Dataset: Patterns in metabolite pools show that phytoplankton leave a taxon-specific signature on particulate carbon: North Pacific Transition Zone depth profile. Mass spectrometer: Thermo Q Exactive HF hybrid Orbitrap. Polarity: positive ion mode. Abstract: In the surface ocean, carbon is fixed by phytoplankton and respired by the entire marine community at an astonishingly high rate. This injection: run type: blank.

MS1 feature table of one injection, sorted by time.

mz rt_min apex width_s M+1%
496.119 8.65 6.2e4 5 -
588.142 8.65 5.0e4 7 -
168.102 8.65 5.0e4 13 -
586.144 8.65 4.7e4 5 -
176.118 8.65 4.2e4 8 -
114.055 8.65 4.0e4 12 -
113.060 8.65 3.7e4 13 -
105.954 8.67 1.3e5 294 -
547.073 8.67 1.3e5 10 44
277.089 8.67 1.3e5 11 -
335.985 8.67 1.1e5 10 -
337.983 8.67 9.0e4 13 -
127.140 8.67 8.1e4 15 -
176.082 8.67 7.6e4 24 -
126.078 8.67 7.6e4 87 -
373.093 8.67 7.0e4 20 -
272.970 8.67 6.0e4 18 -
279.159 8.67 5.7e4 16 -
170.100 8.67 5.2e4 8 -
312.910 8.67 4.5e4 11 -
79.125 8.67 4.4e4 16 -
340.165 8.67 3.3e4 4 -
191.093 8.68 6.3e4 60 -
124.898 8.68 6.0e4 12 -
210.113 8.68 5.6e4 79 -
150.113 8.68 5.2e4 60 -
337.224 8.68 4.5e4 5 -
227.103 8.68 4.2e4 6 -
93.045 8.68 3.8e4 33 -
167.118 8.68 3.8e4 12 -
256.264 8.68 3.5e4 48 -
439.224 8.70 1.5e5 14 -
126.895 8.70 7.5e4 8 -
172.097 8.70 5.9e4 34 -
272.134 8.70 4.4e4 7 -
321.127 8.70 3.7e4 6 -
211.867 8.70 3.4e4 7 -
249.185 8.70 3.4e4 27 -
156.991 8.71 2.0e5 5 -
103.087 8.71 1.7e5 81 -
